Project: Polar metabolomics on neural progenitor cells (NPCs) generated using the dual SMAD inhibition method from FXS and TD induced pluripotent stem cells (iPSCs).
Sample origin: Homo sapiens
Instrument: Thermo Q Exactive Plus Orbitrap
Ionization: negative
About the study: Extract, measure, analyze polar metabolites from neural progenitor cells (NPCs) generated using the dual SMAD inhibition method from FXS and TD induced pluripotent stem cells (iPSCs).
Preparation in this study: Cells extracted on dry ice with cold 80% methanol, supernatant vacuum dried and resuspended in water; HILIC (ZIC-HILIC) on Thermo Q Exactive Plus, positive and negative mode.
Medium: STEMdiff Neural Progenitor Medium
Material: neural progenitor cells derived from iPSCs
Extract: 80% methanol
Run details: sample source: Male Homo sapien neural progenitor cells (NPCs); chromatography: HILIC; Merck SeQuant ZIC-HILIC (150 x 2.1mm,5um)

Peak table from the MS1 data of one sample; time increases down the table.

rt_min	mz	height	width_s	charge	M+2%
4.66	129.029	2.9e5	40	-	-
4.66	174.030	2.8e5	57	-	-
4.66	198.953	2.8e5	54	-	-
4.66	280.095	2.8e5	16	-	-
4.66	198.041	2.7e5	6	-	-
4.66	278.116	2.7e5	36	-	-
4.66	219.052	2.7e5	28	-	-
4.66	235.074	2.7e5	16	-	-
4.66	221.067	2.7e5	23	-	-
4.66	188.046	2.7e5	16	-	-
4.66	281.116	2.7e5	35	-	-
4.66	195.067	2.7e5	18	-	-
4.66	294.111	2.6e5	34	-	-
4.66	215.104	2.6e5	23	-	-
4.66	256.095	2.5e5	21	-	-
4.66	231.088	2.4e5	35	-	-
4.66	201.041	2.4e5	20	-	-
4.66	179.093	2.4e5	27	-	-
4.66	207.052	2.4e5	27	-	-
4.66	192.041	2.3e5	38	-	-
4.66	238.073	2.3e5	28	-	-
4.66	238.109	2.3e5	11	-	-
4.66	250.085	2.3e5	36	-	-
4.66	245.115	2.2e5	35	-	-
4.66	127.014	2.2e5	28	-	-
4.66	296.127	2.2e5	53	-	-
4.66	167.045	2.2e5	51	-	-
4.66	208.062	2.1e5	14	-	-
4.66	270.111	2.0e5	53	-	-
4.66	263.105	2.0e5	34	-	-
4.66	185.057	2.0e5	6	-	-
4.66	254.116	1.9e5	36	-	-
4.66	224.057	1.9e5	14	-	-
4.66	276.100	1.9e5	47	-	-
4.66	217.109	1.8e5	13	-	-
4.66	272.115	1.8e5	6	-	-
4.66	308.127	1.8e5	38	-	-
4.66	205.109	1.8e5	18	-	-
4.66	234.063	1.7e5	9	-	-
4.66	260.115	1.7e5	34	-	-
